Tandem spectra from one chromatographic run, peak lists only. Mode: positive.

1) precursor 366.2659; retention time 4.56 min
105.0742 = 537; 157.9705 = 353; 177.1149 = 422; 181.0857 = 462; 191.0035 = 428; 191.1686 = 381; 199.1344 = 496; 209.1320 = 415;
210.1136 = 381; 211.1200 = 415; 217.1405 = 476; 229.1939 = 442; 230.1987 = 435; 263.1302 = 347; 271.1009 = 326; 271.2162 = 333;
280.2266 = 422; 297.1740 = 360; 299.1231 = 333; 307.1322 = 442; 313.1633 = 387; 319.1599 = 999; 324.1634 = 374; 337.1609 = 449;
342.1654 = 551; 347.3263 = 632; 348.2513 = 605; 364.2382 = 490

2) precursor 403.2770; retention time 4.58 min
97.1054 = 288; 137.0526 = 275; 143.0713 = 212; 145.0669 = 245; 151.1082 = 279; 177.0541 = 178; 186.0309 = 250; 188.1577 = 178;
191.1324 = 318; 211.1471 = 245; 215.1299 = 161; 226.2071 = 999; 254.0158 = 182; 268.1659 = 245; 269.0865 = 157; 270.2430 = 334;
283.0893 = 199; 304.1432 = 182; 317.1347 = 224; 322.1546 = 326; 336.1736 = 195; 341.1628 = 152; 344.1302 = 330; 360.3738 = 224;
401.1532 = 169; 401.1942 = 178; 401.2272 = 195; 401.3435 = 245

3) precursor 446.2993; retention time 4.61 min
189.1110 = 92; 193.1573 = 87; 197.0455 = 73; 201.1577 = 65; 204.9825 = 91; 262.1252 = 150; 277.1323 = 89; 279.2673 = 135;
306.0874 = 103; 309.1835 = 72; 311.1432 = 81; 315.1075 = 99; 347.2032 = 67; 358.1766 = 97; 361.2093 = 192; 367.1631 = 132;
372.2393 = 75; 373.2299 = 83; 388.2065 = 67; 391.1770 = 121; 400.2923 = 220; 405.2083 = 275; 406.2225 = 197; 407.2183 = 137;
416.2274 = 68; 418.8988 = 76; 431.2513 = 80; 446.2960 = 999

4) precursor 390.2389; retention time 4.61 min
123.1142 = 182; 129.0576 = 165; 141.0853 = 122; 149.0259 = 127; 240.2277 = 90; 241.2295 = 60; 277.1993 = 65; 279.1533 = 82;
291.1949 = 137; 301.9953 = 65; 317.1694 = 192; 327.1536 = 215; 344.1989 = 172; 344.2271 = 282; 369.9940 = 102; 381.1140 = 122;
388.2509 = 177; 390.2340 = 999

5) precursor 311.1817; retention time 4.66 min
91.0567 = 38; 109.9572 = 42; 127.0722 = 41; 139.0269 = 42; 158.9943 = 20; 159.0315 = 35; 165.0881 = 23; 165.1329 = 56;
195.1373 = 30; 217.1887 = 23; 221.0958 = 26; 244.0600 = 22; 251.1987 = 46; 253.9984 = 23; 257.2364 = 27; 258.1919 = 43;
268.9850 = 28; 269.0362 = 29; 270.0912 = 23; 275.2012 = 67; 276.2009 = 36; 287.0865 = 41; 287.9927 = 24; 289.0922 = 27;
293.2029 = 67; 294.2097 = 36; 309.1924 = 46; 311.1818 = 999

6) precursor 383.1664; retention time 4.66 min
107.0871 = 278; 113.0940 = 215; 127.0749 = 168; 133.1051 = 136; 173.1158 = 199; 177.0383 = 174; 177.1246 = 193; 188.1060 = 247;
195.0074 = 133; 211.0885 = 171; 229.1529 = 168; 251.2377 = 190; 263.1004 = 145; 264.0968 = 139; 315.1474 = 174; 321.1526 = 142;
322.1679 = 126; 324.2538 = 126; 339.2263 = 174; 349.2340 = 152; 361.1995 = 136; 362.8654 = 136; 365.2736 = 313; 366.2948 = 142;
367.0960 = 231; 373.2088 = 218; 381.1869 = 999; 381.2928 = 247

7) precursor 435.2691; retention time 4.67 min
76.0718 = 89; 165.1304 = 89; 207.1243 = 118; 221.1105 = 78; 239.0373 = 145; 275.1626 = 95; 276.1947 = 86; 321.1257 = 91;
324.2057 = 114; 327.1661 = 114; 328.1677 = 133; 341.1984 = 86; 347.1834 = 84; 356.1747 = 118; 358.2063 = 127; 360.8933 = 101;
363.1646 = 122; 370.2131 = 99; 371.1989 = 124; 373.0812 = 114; 377.1205 = 97; 381.1154 = 93; 414.1614 = 86; 416.2414 = 97;
418.2597 = 91; 419.2623 = 84; 433.2529 = 116; 435.2728 = 999

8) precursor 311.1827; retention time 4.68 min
93.0662 = 44; 103.0746 = 47; 123.1136 = 52; 168.8713 = 101; 169.0791 = 38; 201.0314 = 50; 201.0616 = 41; 209.1605 = 67;
210.1596 = 59; 223.0350 = 37; 249.1055 = 57; 250.1787 = 56; 251.2384 = 84; 257.1860 = 16; 264.2522 = 52; 271.1548 = 71;
275.1878 = 31; 277.2271 = 39; 279.2217 = 41; 287.0636 = 40; 287.0891 = 59; 287.1152 = 41; 295.1211 = 66; 297.1084 = 43;
305.1329 = 71; 309.1630 = 30; 309.2014 = 42; 311.1841 = 999

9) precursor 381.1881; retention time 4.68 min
95.0850 = 124; 133.0859 = 96; 159.0810 = 87; 161.1289 = 200; 172.1202 = 156; 185.1002 = 87; 201.1203 = 97; 201.1332 = 128;
216.1501 = 108; 238.8692 = 106; 262.1374 = 94; 263.1126 = 152; 263.2076 = 94; 269.1035 = 115; 288.1947 = 92; 303.0853 = 89;
311.1283 = 159; 311.1957 = 103; 319.1860 = 101; 321.1780 = 280; 322.1680 = 112; 322.3333 = 92; 323.1882 = 103; 334.2903 = 113;
356.1964 = 149; 362.2341 = 94; 379.2318 = 119; 381.1864 = 999

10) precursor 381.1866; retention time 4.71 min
105.0529 = 113; 125.0991 = 211; 151.9866 = 102; 161.1256 = 106; 163.0674 = 146; 176.9819 = 88; 183.0540 = 94; 201.1609 = 94;
210.1125 = 119; 239.1699 = 115; 249.1433 = 123; 287.2073 = 90; 293.1254 = 104; 299.1930 = 106; 303.0846 = 90; 311.1881 = 106;
312.1333 = 111; 312.9414 = 171; 313.1422 = 150; 328.0695 = 98; 329.0315 = 134; 336.1689 = 96; 341.1483 = 88; 355.0332 = 104;
359.2372 = 92; 360.1557 = 98; 379.2038 = 169; 381.1896 = 999

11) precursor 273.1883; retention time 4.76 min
89.9405 = 74; 95.0845 = 205; 109.0992 = 138; 117.0529 = 250; 153.0929 = 133; 168.0647 = 52; 183.2027 = 43; 193.1957 = 107;
212.2332 = 105; 225.0048 = 128; 233.9833 = 64; 248.2350 = 95; 254.2578 = 205; 263.8589 = 93; 271.2542 = 74; 271.2918 = 121;
273.1875 = 999

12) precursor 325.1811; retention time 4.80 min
163.1132 = 101; 169.1299 = 131; 170.1057 = 65; 177.1255 = 67; 214.0581 = 108; 229.0791 = 114; 264.2280 = 78; 267.1017 = 84;
269.0906 = 80; 274.0938 = 125; 282.1191 = 54; 283.2714 = 106; 303.1816 = 84; 307.2292 = 50; 323.1741 = 120; 323.2032 = 69;
323.2338 = 243; 325.1807 = 999

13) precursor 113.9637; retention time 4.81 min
83.0618 = 88; 90.9477 = 83; 113.9632 = 999

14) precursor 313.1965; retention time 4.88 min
107.0832 = 88; 136.1197 = 107; 149.0623 = 119; 172.0999 = 93; 183.0992 = 69; 188.1594 = 90; 189.1140 = 90; 192.9080 = 61;
214.1315 = 123; 237.0468 = 65; 237.1187 = 90; 261.0473 = 65; 262.2485 = 135; 263.1184 = 93; 265.1779 = 70; 267.2484 = 85;
272.2745 = 94; 276.1944 = 82; 278.2390 = 91; 279.2263 = 44; 280.2652 = 468; 283.1168 = 44; 293.0413 = 85; 293.2077 = 79;
296.2354 = 100; 298.2798 = 119; 311.1678 = 145; 313.1973 = 999

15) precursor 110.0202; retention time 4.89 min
87.0027 = 701; 90.9465 = 636; 96.0089 = 387; 99.0127 = 999; 99.9470 = 303; 99.9856 = 149

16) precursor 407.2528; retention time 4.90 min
95.0822 = 67; 98.1033 = 64; 101.0591 = 61; 121.0396 = 227; 121.1031 = 70; 128.1143 = 42; 146.1111 = 89; 171.1384 = 232;
182.9751 = 62; 213.0242 = 48; 216.9759 = 51; 217.0114 = 55; 235.0937 = 52; 263.0395 = 34; 305.0087 = 37; 307.2602 = 46;
323.0941 = 35; 327.1400 = 56; 328.2356 = 49; 341.1682 = 50; 345.9274 = 43; 371.2242 = 39; 382.9894 = 46; 385.1628 = 62;
389.2422 = 236; 405.1309 = 45; 405.2277 = 72; 407.2514 = 999

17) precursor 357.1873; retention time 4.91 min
115.0847 = 8; 133.1029 = 7; 164.1170 = 9; 167.1009 = 5; 167.1406 = 7; 181.0269 = 7; 184.0771 = 7; 196.1000 = 6;
197.1906 = 6; 225.8658 = 11; 227.1259 = 8; 231.0811 = 10; 235.1420 = 14; 239.1396 = 9; 240.8583 = 5; 254.2493 = 108;
255.2508 = 20; 256.2236 = 6; 261.0462 = 5; 283.1841 = 6; 287.2719 = 7; 299.1884 = 33; 313.0811 = 5; 317.1475 = 6;
341.2376 = 7; 352.1829 = 5; 355.2320 = 10; 357.1877 = 999

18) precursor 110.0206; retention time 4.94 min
87.0074 = 486; 99.0116 = 999; 101.9212 = 126

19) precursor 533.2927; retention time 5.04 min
89.0600 = 27; 116.0658 = 27; 133.0999 = 27; 165.1610 = 22; 171.1366 = 22; 174.1473 = 27; 233.0759 = 27; 239.1315 = 21;
244.0476 = 27; 250.1505 = 19; 265.1580 = 20; 275.0660 = 27; 275.1143 = 26; 280.1571 = 30; 289.1797 = 33; 291.1376 = 27;
327.1897 = 22; 372.2225 = 24; 374.2384 = 27; 407.1816 = 33; 467.0862 = 22; 471.0619 = 21; 475.2921 = 139; 476.3030 = 22;
531.1215 = 20; 531.2875 = 25; 531.3599 = 23; 533.2930 = 999

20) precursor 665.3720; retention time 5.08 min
133.0842 = 33; 165.1227 = 16; 172.1434 = 20; 180.9915 = 18; 197.1234 = 24; 250.9648 = 19; 257.0267 = 23; 276.1057 = 21;
303.2221 = 18; 321.2348 = 21; 327.0032 = 22; 327.1207 = 21; 365.1519 = 20; 400.7784 = 19; 402.2250 = 17; 408.2090 = 22;
425.1698 = 19; 435.2086 = 18; 451.7199 = 18; 495.2491 = 44; 539.2797 = 17; 607.3663 = 101; 608.3736 = 21; 609.3867 = 28;
647.4056 = 18; 663.3549 = 24; 663.3972 = 38; 665.3662 = 999

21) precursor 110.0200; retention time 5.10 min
81.9372 = 999; 87.0041 = 599; 97.0101 = 559; 98.9605 = 288; 100.9469 = 767

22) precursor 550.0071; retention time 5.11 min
99.0449 = 313; 105.0731 = 274; 115.9594 = 999; 133.9706 = 544; 150.0907 = 313; 161.1174 = 296; 173.1291 = 279; 175.1489 = 279;
184.9537 = 399; 229.9143 = 283; 230.1153 = 274; 238.9535 = 287; 247.9329 = 390; 249.1914 = 352; 250.9171 = 523; 294.9081 = 287;
299.9173 = 317; 321.9237 = 304; 341.9363 = 407; 426.1435 = 283; 433.9470 = 394; 453.9318 = 386; 461.0135 = 304; 526.9974 = 489;
530.3466 = 279; 547.3042 = 433; 547.3561 = 390; 548.3499 = 291

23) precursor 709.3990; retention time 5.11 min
87.0447 = 153; 131.0948 = 142; 177.1171 = 105; 237.1538 = 108; 286.0958 = 121; 289.0067 = 105; 293.2153 = 192; 329.2404 = 114;
333.2115 = 131; 337.1052 = 273; 347.2676 = 153; 372.0919 = 153; 379.2202 = 159; 381.2430 = 118; 423.1480 = 131; 426.1010 = 168;
427.2249 = 116; 453.1764 = 112; 465.2465 = 112; 503.2667 = 138; 543.3148 = 105; 548.3134 = 131; 563.2148 = 136; 591.3291 = 131;
657.9686 = 114; 706.3861 = 118; 707.4312 = 129; 709.3949 = 999

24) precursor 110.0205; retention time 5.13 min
87.0041 = 889; 97.9511 = 694; 99.0103 = 999

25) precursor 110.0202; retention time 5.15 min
87.0026 = 660; 90.9493 = 356; 99.0140 = 999; 99.9470 = 508

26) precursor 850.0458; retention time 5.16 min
172.1413 = 59; 184.0785 = 71; 199.1702 = 61; 216.1018 = 66; 280.2666 = 77; 299.9243 = 238; 313.1863 = 71; 319.9464 = 89;
340.9353 = 71; 356.9409 = 70; 381.2025 = 63; 437.0155 = 63; 451.9484 = 140; 473.9689 = 95; 478.1965 = 67; 480.8293 = 75;
488.2357 = 65; 523.3619 = 72; 525.2665 = 60; 543.9368 = 68; 583.9832 = 69; 675.9903 = 139; 676.9798 = 66; 763.8710 = 61;
807.9979 = 999; 808.9997 = 257; 830.5144 = 69; 850.0482 = 516

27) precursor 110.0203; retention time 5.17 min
92.4051 = 69; 98.0139 = 89; 98.5121 = 999; 107.5188 = 75

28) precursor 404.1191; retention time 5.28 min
113.9629 = 837; 131.9763 = 965; 163.0739 = 361; 177.0557 = 193; 197.1323 = 241; 207.0866 = 285; 211.9290 = 767; 229.0457 = 246;
229.9388 = 812; 233.0609 = 204; 239.1115 = 196; 241.1210 = 571; 255.1319 = 196; 259.1338 = 999; 277.1470 = 406; 278.1541 = 179;
293.2354 = 210; 295.1577 = 243; 300.1565 = 596; 347.3087 = 182; 357.1080 = 518; 375.1138 = 518; 380.1160 = 358; 380.1802 = 221;
398.1303 = 809; 399.1255 = 920; 401.1156 = 313; 402.3087 = 403

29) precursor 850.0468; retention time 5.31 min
148.9242 = 27; 169.1098 = 33; 175.9929 = 52; 227.9254 = 28; 245.9368 = 50; 246.9125 = 44; 248.9138 = 39; 254.9632 = 39;
299.9301 = 78; 319.9327 = 33; 322.9291 = 31; 360.1900 = 28; 361.9521 = 31; 411.9417 = 42; 431.9490 = 34; 451.9636 = 27;
523.9568 = 36; 543.9706 = 32; 563.9637 = 32; 583.9622 = 37; 655.9635 = 64; 675.9849 = 94; 676.9854 = 64; 695.9929 = 36;
808.0030 = 999; 809.0041 = 276; 809.9990 = 45; 850.0431 = 468

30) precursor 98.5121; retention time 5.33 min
87.0041 = 650; 98.5129 = 999

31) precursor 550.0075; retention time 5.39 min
115.9595 = 999; 133.9682 = 403; 143.1053 = 126; 151.9845 = 167; 208.9386 = 135; 246.9262 = 114; 247.9338 = 173; 249.8891 = 118;
257.9185 = 124; 257.9701 = 133; 271.0684 = 127; 275.0992 = 270; 295.1585 = 133; 299.9240 = 166; 319.9334 = 236; 321.9271 = 122;
365.0072 = 124; 405.2625 = 167; 431.9422 = 118; 433.9468 = 228; 453.1794 = 114; 454.9312 = 120; 505.3413 = 137; 526.9857 = 204;
528.0027 = 124; 547.3179 = 150; 547.3676 = 145; 548.3060 = 200

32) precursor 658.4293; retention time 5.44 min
278.2805 = 48; 308.2939 = 308; 309.2942 = 82; 326.3038 = 126; 327.3070 = 31; 344.3140 = 999; 345.3187 = 202; 477.2497 = 39;
478.2455 = 20

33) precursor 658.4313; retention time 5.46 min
99.0427 = 38; 115.0731 = 36; 163.0840 = 38; 171.1357 = 96; 172.9910 = 54; 175.1326 = 60; 221.1579 = 43; 226.2195 = 44;
271.1144 = 46; 278.2108 = 36; 286.1615 = 50; 288.2755 = 44; 288.8083 = 44; 303.0955 = 36; 308.2957 = 258; 309.3033 = 63;
319.2250 = 47; 326.3015 = 118; 337.1031 = 112; 339.1071 = 41; 344.3147 = 999; 345.3193 = 223; 357.2093 = 67; 399.2245 = 40;
478.2697 = 45; 517.2864 = 45; 605.3476 = 40; 656.3491 = 40

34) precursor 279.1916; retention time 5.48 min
95.0820 = 30; 137.0990 = 89; 146.9655 = 25; 149.0199 = 81; 161.1290 = 111; 167.1376 = 63; 179.0985 = 81; 195.0508 = 92;
196.1742 = 60; 201.0580 = 40; 205.1916 = 104; 207.1181 = 43; 217.2010 = 71; 220.8845 = 139; 235.1366 = 123; 238.0553 = 82;
238.1495 = 107; 242.1988 = 82; 243.1631 = 89; 243.2122 = 117; 248.8650 = 25; 257.0857 = 106; 260.1244 = 103; 262.0034 = 25;
263.2420 = 95; 273.9664 = 81; 279.1931 = 999

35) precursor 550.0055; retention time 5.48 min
95.0526 = 219; 115.9580 = 590; 117.9657 = 208; 133.9704 = 440; 164.0847 = 243; 175.1109 = 270; 177.0797 = 281; 229.9177 = 264;
252.9538 = 257; 263.1605 = 350; 269.2114 = 219; 279.1126 = 288; 283.1694 = 239; 307.1339 = 298; 309.1996 = 999; 320.2268 = 291;
320.9160 = 229; 323.2680 = 239; 337.1077 = 212; 393.2258 = 229; 431.9451 = 212; 483.4067 = 208; 526.9982 = 905; 527.0740 = 239;
528.5183 = 298; 543.9349 = 212; 547.2956 = 389; 548.3041 = 270

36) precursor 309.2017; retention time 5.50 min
99.0785 = 44; 113.9613 = 37; 135.1160 = 47; 144.9934 = 27; 151.0167 = 53; 151.0725 = 13; 157.0340 = 19; 164.9836 = 34;
175.1132 = 29; 182.0732 = 37; 199.1756 = 37; 211.1322 = 36; 214.0301 = 32; 225.1125 = 34; 243.0673 = 41; 247.2065 = 33;
263.0973 = 76; 267.1931 = 64; 271.0954 = 34; 275.2056 = 21; 281.1118 = 22; 285.8452 = 34; 286.1105 = 198; 287.1274 = 21;
289.1994 = 43; 291.1947 = 23; 293.2079 = 89; 309.2038 = 999

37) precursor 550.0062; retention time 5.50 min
93.0671 = 290; 113.9657 = 320; 115.9597 = 999; 132.0641 = 275; 133.9642 = 309; 173.9876 = 263; 228.9088 = 282; 229.9142 = 473;
245.0254 = 255; 249.9178 = 320; 253.0872 = 385; 272.9158 = 286; 277.2006 = 255; 279.1961 = 450; 280.0249 = 259; 297.9303 = 259;
309.2116 = 305; 319.2171 = 439; 331.9826 = 275; 365.9620 = 267; 413.0848 = 248; 433.2509 = 267; 455.0647 = 255; 508.9753 = 317;
527.4868 = 427; 545.9539 = 267; 547.3234 = 599; 547.3582 = 675

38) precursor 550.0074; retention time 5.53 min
115.9583 = 999; 133.9653 = 429; 151.9792 = 426; 167.0352 = 218; 208.9633 = 239; 226.9729 = 278; 229.9228 = 345; 236.0177 = 239;
247.1709 = 253; 250.9186 = 401; 251.1219 = 302; 253.9165 = 218; 259.9443 = 345; 280.2328 = 285; 323.1585 = 281; 324.9388 = 225;
367.2567 = 295; 367.4513 = 239; 392.9528 = 274; 429.1333 = 289; 433.9418 = 243; 462.9773 = 232; 525.9896 = 475; 526.9947 = 387;
527.4976 = 324; 547.3622 = 549; 548.3267 = 222; 548.3495 = 306

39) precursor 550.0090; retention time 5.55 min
115.9604 = 325; 117.9616 = 216; 131.9782 = 207; 133.9729 = 634; 145.1037 = 226; 173.1303 = 198; 216.9568 = 198; 229.9160 = 300;
230.9338 = 210; 234.1131 = 226; 280.1883 = 207; 290.1832 = 207; 293.2027 = 238; 305.1999 = 223; 310.2060 = 288; 327.1550 = 238;
335.2112 = 238; 342.9280 = 238; 394.1670 = 216; 441.9993 = 356; 453.9449 = 337; 474.0317 = 201; 505.1763 = 198; 508.9913 = 241;
523.9473 = 235; 526.9937 = 999; 527.4859 = 260; 547.3637 = 356

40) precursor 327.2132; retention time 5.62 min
91.0568 = 81; 103.0418 = 85; 136.1190 = 66; 149.1280 = 94; 153.0915 = 122; 153.1307 = 110; 167.1106 = 116; 168.1411 = 78;
200.1720 = 79; 207.1766 = 87; 235.1980 = 91; 237.2173 = 152; 242.2817 = 69; 247.0289 = 90; 249.0799 = 79; 258.2127 = 66;
261.1788 = 125; 268.2691 = 82; 273.0641 = 82; 291.1919 = 84; 305.1398 = 96; 305.8509 = 66; 307.1060 = 88; 307.1288 = 84;
308.2110 = 99; 308.2991 = 75; 325.1278 = 71; 327.2138 = 999

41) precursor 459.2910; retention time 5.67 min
131.0741 = 7; 133.0872 = 8; 147.1149 = 7; 155.1379 = 7; 161.1363 = 10; 178.9999 = 7; 189.0448 = 7; 199.1699 = 111;
200.1765 = 19; 221.1375 = 10; 235.1274 = 8; 238.0021 = 10; 244.1503 = 8; 268.9827 = 8; 271.1229 = 10; 273.1484 = 20;
290.1363 = 8; 303.0630 = 9; 307.0529 = 8; 335.1816 = 8; 389.1874 = 8; 394.1259 = 13; 412.1496 = 18; 417.1560 = 10;
454.1314 = 9; 456.1608 = 8; 457.2617 = 7; 459.2904 = 999

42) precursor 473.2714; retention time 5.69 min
105.0720 = 15; 147.1085 = 12; 199.1489 = 14; 199.1684 = 19; 200.1712 = 13; 236.1450 = 24; 238.1520 = 12; 243.1644 = 12;
263.1425 = 13; 267.1490 = 17; 284.2224 = 13; 295.0532 = 13; 301.1202 = 11; 315.0478 = 16; 319.1324 = 127; 320.1336 = 23;
349.2377 = 12; 351.1284 = 12; 367.1329 = 12; 386.1312 = 15; 405.1539 = 14; 411.0413 = 26; 415.2723 = 55; 426.2373 = 16;
437.1626 = 18; 467.1718 = 13; 471.3182 = 25; 473.2685 = 999

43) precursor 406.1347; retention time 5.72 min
109.0634 = 75; 133.1046 = 98; 139.1057 = 55; 155.0094 = 62; 165.0424 = 56; 174.0192 = 52; 182.9453 = 52; 199.1652 = 73;
217.0485 = 70; 224.0712 = 55; 243.0681 = 51; 257.1176 = 99; 257.1486 = 63; 285.1490 = 117; 299.1689 = 91; 303.1610 = 999;
304.1690 = 122; 321.1682 = 157; 326.1512 = 55; 329.0060 = 53; 344.1967 = 191; 371.2528 = 61; 381.1265 = 70; 383.1180 = 181;
384.6674 = 82; 391.1247 = 71; 401.1274 = 238; 402.1720 = 58

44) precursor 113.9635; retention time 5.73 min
90.9492 = 82; 103.0083 = 69; 108.9555 = 183; 113.9644 = 999

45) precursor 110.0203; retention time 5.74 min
87.0056 = 868; 90.9424 = 180; 95.9551 = 368; 99.0128 = 999; 99.9491 = 267; 108.0188 = 136; 110.0201 = 245

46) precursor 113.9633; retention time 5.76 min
86.0612 = 78; 90.9482 = 40; 113.9644 = 999

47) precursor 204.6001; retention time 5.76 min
85.0996 = 304; 90.9475 = 182; 95.0830 = 186; 99.9818 = 118; 110.1048 = 165; 113.9634 = 999; 125.9618 = 169; 129.9514 = 88;
129.9754 = 240; 130.9769 = 206; 131.9747 = 739; 131.9944 = 165; 132.9746 = 135; 135.9853 = 250; 152.9997 = 192; 154.9927 = 216;
155.9916 = 213; 157.0169 = 209; 159.0180 = 466; 164.9822 = 196; 165.1714 = 236; 176.9863 = 159; 183.1694 = 162; 187.9999 = 263;
188.0334 = 199; 192.0266 = 88; 200.1128 = 223; 203.0111 = 513

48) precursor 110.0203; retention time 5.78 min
86.0058 = 259; 89.0107 = 246; 90.0097 = 279; 90.9361 = 183; 90.9498 = 203; 97.0292 = 279; 98.9502 = 170; 99.0135 = 999

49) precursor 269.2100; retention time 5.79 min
95.0842 = 443; 99.1183 = 338; 109.1018 = 429; 111.1183 = 640; 112.1201 = 408; 129.1275 = 443; 135.1200 = 450; 139.1104 = 352;
139.1501 = 408; 151.1134 = 725; 154.0464 = 373; 165.1296 = 443; 167.0144 = 338; 175.1489 = 492; 179.1470 = 464; 181.0856 = 584;
191.1822 = 345; 193.2045 = 373; 205.1917 = 591; 217.1906 = 485; 222.1631 = 408; 224.9571 = 338; 232.2161 = 401; 250.1776 = 478;
251.1953 = 865; 252.2113 = 549; 253.2183 = 978; 269.2078 = 999

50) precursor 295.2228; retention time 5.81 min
95.0870 = 55; 109.0982 = 22; 165.0400 = 31; 179.0560 = 38; 205.0657 = 44; 207.0812 = 24; 208.9933 = 22; 223.0416 = 25;
251.0772 = 34; 251.1956 = 29; 252.9747 = 23; 253.0859 = 125; 254.0869 = 25; 255.1266 = 21; 255.2249 = 38; 269.0815 = 45;
270.0842 = 21; 271.0974 = 999; 272.1023 = 204; 273.0924 = 29; 276.1945 = 31; 277.2109 = 21; 293.2066 = 213; 295.2245 = 175

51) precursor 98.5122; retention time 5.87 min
87.0048 = 73; 87.5038 = 121; 90.9478 = 75; 98.5129 = 999

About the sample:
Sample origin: Homo sapiens
Instrument: maXis
Preparation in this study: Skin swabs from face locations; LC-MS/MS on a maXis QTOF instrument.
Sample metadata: material: facial skin swab; time: day 14, 88 hours after use; treatment: Colgate facial cleanser
Dataset: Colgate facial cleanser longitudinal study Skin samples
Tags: Facial cleanser, skin, temporal
